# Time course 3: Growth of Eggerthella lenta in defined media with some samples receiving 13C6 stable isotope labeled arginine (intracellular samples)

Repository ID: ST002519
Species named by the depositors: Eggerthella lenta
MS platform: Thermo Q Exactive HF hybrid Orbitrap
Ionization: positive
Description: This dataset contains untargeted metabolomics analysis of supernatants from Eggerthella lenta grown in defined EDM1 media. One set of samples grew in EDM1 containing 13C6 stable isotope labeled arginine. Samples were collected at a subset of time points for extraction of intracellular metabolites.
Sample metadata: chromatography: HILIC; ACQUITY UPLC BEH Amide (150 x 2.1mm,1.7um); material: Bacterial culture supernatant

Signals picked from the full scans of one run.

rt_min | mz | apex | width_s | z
8.33 | 78.0423 | 5.6e4 | 11 | -
8.33 | 196.2182 | 5.1e4 | 7 | -
8.33 | 197.9467 | 5.0e4 | 5 | -
8.33 | 148.1122 | 4.9e4 | 7 | -
8.34 | 198.1769 | 2.5e5 | 11 | -
8.34 | 95.0492 | 2.4e5 | 30 | -
8.34 | 176.1050 | 1.1e5 | 4 | -
8.34 | 215.1040 | 1.1e5 | 17 | -
8.34 | 196.1542 | 9.2e4 | 15 | -
8.34 | 219.0722 | 7.4e4 | 3 | -
8.34 | 196.2210 | 5.9e4 | 15 | -
8.35 | 84.0809 | 1.1e5 | 26 | -
8.35 | 97.9688 | 8.6e4 | 25 | -
8.35 | 132.0961 | 7.7e4 | 5 | -
8.35 | 274.2743 | 5.5e4 | 13 | -
8.35 | 179.0819 | 5.0e4 | 3 | -
8.35 | 215.1507 | 4.2e4 | 14 | -
8.36 | 247.1291 | 4.9e5 | 3 | 1
8.36 | 214.1121 | 2.8e5 | 10 | -
8.36 | 142.0977 | 1.3e5 | 4 | -
8.36 | 138.0915 | 1.0e5 | 60 | -
8.36 | 135.0806 | 8.6e4 | 59 | -
8.36 | 241.9724 | 7.5e4 | 11 | -
8.37 | 74.0601 | 6.7e5 | 3 | -
8.37 | 223.1663 | 2.1e5 | 3 | -
8.37 | 197.1675 | 8.4e4 | 5 | -
8.37 | 98.0965 | 7.2e4 | 31 | -
8.37 | 139.0504 | 5.9e4 | 25 | -
8.37 | 196.1876 | 5.8e4 | 20 | -
8.38 | 106.0864 | 1.1e5 | 34 | -
8.38 | 214.9775 | 7.7e4 | 6 | -
8.38 | 213.2073 | 7.5e4 | 7 | -
8.38 | 164.1365 | 7.4e4 | 51 | -
8.38 | 196.1193 | 6.5e4 | 36 | -
8.38 | 113.9638 | 6.1e4 | 21 | -
8.38 | 143.9592 | 5.7e4 | 31 | -
8.38 | 162.9071 | 4.9e4 | 15 | -
8.38 | 365.1057 | 4.4e4 | 4 | -
8.39 | 115.0867 | 7.0e5 | 22 | -
8.39 | 90.0551 | 5.3e5 | 5 | -
8.39 | 214.1500 | 2.5e5 | 4 | -
8.39 | 132.1077 | 7.6e4 | 17 | -
8.39 | 107.9668 | 4.4e4 | 17 | -
8.40 | 196.1805 | 1.7e5 | 31 | -
8.40 | 198.1963 | 7.0e4 | 10 | -
8.41 | 349.0138 | 4.6e5 | 4 | 1
8.41 | 233.1246 | 1.2e5 | 3 | -
8.41 | 92.0370 | 1.1e5 | 21 | -
8.41 | 119.0857 | 5.8e4 | 14 | -
8.41 | 132.1089 | 5.0e4 | 11 | -
8.42 | 74.0601 | 4.6e5 | 7 | -
8.42 | 214.0501 | 8.0e4 | 7 | -
8.42 | 370.9956 | 7.3e4 | 6 | -
8.42 | 364.9881 | 6.0e4 | 3 | -
8.43 | 60.0446 | 3.4e5 | 6 | -
8.43 | 244.1401 | 1.3e5 | 3 | -
8.43 | 223.9881 | 7.8e4 | 42 | -
8.43 | 128.0819 | 5.1e4 | 4 | -
8.43 | 214.2039 | 4.8e4 | 9 | -
8.44 | 214.0290 | 2.4e5 | 6 | -
8.44 | 196.1782 | 2.0e5 | 17 | -
8.44 | 186.9812 | 6.6e4 | 29 | -
8.44 | 128.1072 | 5.1e4 | 29 | -
8.44 | 214.0421 | 4.7e4 | 6 | -
8.44 | 132.0933 | 4.3e4 | 10 | -
8.45 | 196.2183 | 4.3e4 | 3 | -
8.46 | 214.1443 | 2.3e5 | 7 | -
8.46 | 214.0582 | 9.7e4 | 8 | -
8.46 | 196.1176 | 4.8e4 | 4 | -
8.47 | 198.1768 | 1.9e5 | 7 | -
8.48 | 86.0601 | 1.3e5 | 7 | -
8.49 | 90.0551 | 4.2e5 | 4 | -
8.49 | 182.9853 | 3.5e5 | 31 | -
8.49 | 188.0351 | 2.3e5 | 4 | -
8.49 | 228.1967 | 1.5e5 | 51 | -
8.49 | 159.9694 | 9.1e4 | 19 | -
8.49 | 210.0174 | 6.9e4 | 2 | -
8.49 | 139.9881 | 5.4e4 | 16 | -
8.49 | 157.0837 | 4.7e4 | 16 | -
8.50 | 214.1499 | 2.4e5 | 4 | -
8.50 | 157.1085 | 1.7e5 | 4 | -
8.50 | 132.1044 | 1.1e5 | 5 | -
8.50 | 196.1556 | 6.8e4 | 4 | -
8.50 | 214.1363 | 6.6e4 | 4 | -
8.50 | 119.0854 | 6.5e4 | 4 | -
8.50 | 173.1283 | 6.0e4 | 14 | -
8.50 | 89.0598 | 5.8e4 | 25 | -
8.50 | 118.0910 | 5.1e4 | 6 | -
8.50 | 195.1229 | 4.8e4 | 11 | -
8.51 | 240.1065 | 7.4e4 | 2 | -
8.51 | 118.0689 | 4.4e4 | 16 | -
8.53 | 219.1221 | 6.1e5 | 4 | -
8.53 | 129.1387 | 4.2e4 | 3 | -
8.54 | 77.0389 | 6.7e5 | 7 | -
8.54 | 191.0407 | 3.3e5 | 4 | -
8.54 | 175.1191 | 3.2e5 | 5 | -
8.54 | 315.1275 | 1.4e5 | 3 | -
8.54 | 242.0228 | 1.2e5 | 3 | -
8.54 | 201.0979 | 1.1e5 | 4 | -
8.54 | 337.1095 | 1.1e5 | 3 | -
8.54 | 347.0652 | 9.6e4 | 3 | -
8.54 | 213.2077 | 7.0e4 | 4 | -
8.54 | 130.0435 | 6.2e4 | 4 | -
8.54 | 318.1120 | 5.4e4 | 4 | -
8.54 | 234.1154 | 5.0e4 | 13 | -
8.54 | 213.9734 | 4.2e4 | 14 | -
8.55 | 60.0446 | 4.6e5 | 5 | -
8.55 | 214.1090 | 3.1e5 | 9 | -
8.55 | 152.0475 | 7.2e4 | 32 | -
8.55 | 196.2210 | 5.7e4 | 15 | -
8.55 | 207.0140 | 5.1e4 | 3 | -
8.56 | 70.0653 | 5.1e5 | 19 | -
8.56 | 61.0398 | 2.2e5 | 28 | -
8.56 | 159.0267 | 4.8e4 | 12 | -
8.56 | 133.0992 | 4.7e4 | 8 | -
8.57 | 185.0326 | 7.0e5 | 4 | -
8.57 | 151.0479 | 2.2e5 | 4 | -
8.57 | 148.0740 | 1.8e5 | 6 | -
8.57 | 152.0319 | 1.7e5 | 5 | -
8.57 | 202.1226 | 1.5e5 | 61 | -
8.57 | 186.1128 | 9.9e4 | 3 | -
8.57 | 127.0867 | 7.2e4 | 6 | -
8.57 | 140.1072 | 4.3e4 | 8 | -
8.58 | 101.0710 | 2.9e5 | 6 | -
8.58 | 263.1238 | 1.9e5 | 4 | -
8.58 | 175.1078 | 1.3e5 | 7 | -
8.58 | 267.0122 | 7.3e4 | 8 | -
8.58 | 212.1014 | 7.1e4 | 4 | -
8.58 | 131.0471 | 6.2e4 | 5 | -
8.58 | 171.0766 | 6.0e4 | 5 | -
8.58 | 139.0503 | 5.7e4 | 13 | -
8.58 | 214.2107 | 4.5e4 | 9 | -
8.59 | 258.1103 | 4.2e5 | 3 | -
8.59 | 203.1141 | 4.0e5 | 3 | -
8.59 | 264.0044 | 1.8e5 | 7 | -
8.59 | 214.1191 | 1.3e5 | 22 | -
8.59 | 392.0368 | 1.2e5 | 4 | -
8.59 | 173.0922 | 9.8e4 | 5 | -
8.59 | 394.0372 | 7.6e4 | 6 | -
8.59 | 159.1211 | 7.2e4 | 59 | -
8.59 | 419.3159 | 7.1e4 | 11 | -
8.59 | 234.1104 | 6.6e4 | 3 | -
8.59 | 106.3573 | 6.2e4 | 2 | -
8.59 | 196.1195 | 6.0e4 | 11 | -
8.59 | 196.1876 | 5.9e4 | 5 | -
8.59 | 105.7437 | 5.5e4 | 2 | -
8.59 | 414.0182 | 5.3e4 | 2 | -
8.59 | 265.0122 | 3.8e5 | 6 | -
8.59 | 83.0604 | 3.2e5 | 4 | -
8.59 | 214.0325 | 3.1e5 | 7 | -
8.59 | 369.0467 | 3.1e5 | 4 | -
8.59 | 156.0769 | 2.9e5 | 5 | -
8.59 | 107.0470 | 2.8e5 | 4 | -
8.59 | 177.0871 | 2.7e5 | 6 | -
8.59 | 340.0458 | 2.3e5 | 4 | -
8.59 | 198.1769 | 2.2e5 | 8 | -
8.59 | 346.0098 | 2.1e5 | 4 | -
8.59 | 276.0045 | 2.0e5 | 3 | -
8.59 | 319.1324 | 1.7e5 | 4 | -
8.59 | 370.0546 | 1.5e5 | 4 | -
8.59 | 70.0289 | 1.3e5 | 4 | -
8.59 | 224.0594 | 1.2e5 | 5 | -
8.59 | 451.0522 | 9.7e4 | 4 | -
8.59 | 199.0154 | 9.5e4 | 4 | -
8.59 | 556.0948 | 7.9e4 | 4 | -
8.59 | 163.0536 | 5.7e4 | 5 | -
8.59 | 474.0897 | 5.4e4 | 3 | -
8.59 | 177.0333 | 5.1e4 | 2 | -
8.59 | 539.0016 | 4.7e4 | 5 | -
8.59 | 97.0397 | 4.2e4 | 31 | -
8.60 | 223.0751 | 4.2e5 | 4 | -
8.60 | 286.9938 | 1.7e5 | 8 | -
8.60 | 182.0817 | 1.6e5 | 4 | -
8.60 | 372.0552 | 1.5e5 | 4 | -
8.60 | 205.9747 | 1.2e5 | 10 | -
8.60 | 391.0288 | 9.7e4 | 6 | -
8.60 | 182.0927 | 7.9e4 | 4 | -
8.60 | 313.1437 | 7.2e4 | 16 | -
8.60 | 200.9962 | 6.4e4 | 10 | -
8.60 | 374.0508 | 6.3e4 | 5 | -
8.60 | 144.0058 | 6.1e4 | 4 | -
8.60 | 473.0343 | 6.0e4 | 4 | -
8.60 | 182.1905 | 4.3e4 | 30 | -
8.61 | 214.1154 | 1.1e5 | 8 | -
8.61 | 222.0740 | 8.9e4 | 3 | -
8.61 | 214.1376 | 6.7e4 | 10 | -
8.61 | 235.0017 | 6.1e4 | 5 | -
8.61 | 215.0431 | 5.4e4 | 5 | -
8.61 | 246.0408 | 5.4e4 | 4 | -
8.61 | 142.0475 | 4.1e4 | 3 | -
8.63 | 214.1299 | 7.0e4 | 15 | -
8.64 | 122.0813 | 2.0e5 | 11 | -
8.64 | 60.0558 | 7.2e4 | 7 | -
8.64 | 118.0898 | 6.2e4 | 8 | -
8.64 | 119.0856 | 5.8e4 | 7 | -
8.65 | 150.0139 | 3.1e5 | 10 | -
8.65 | 199.0694 | 2.1e5 | 8 | -
8.65 | 226.2168 | 1.4e5 | 63 | -
8.65 | 155.0429 | 5.2e4 | 2 | -
8.65 | 110.0714 | 4.5e4 | 7 | -
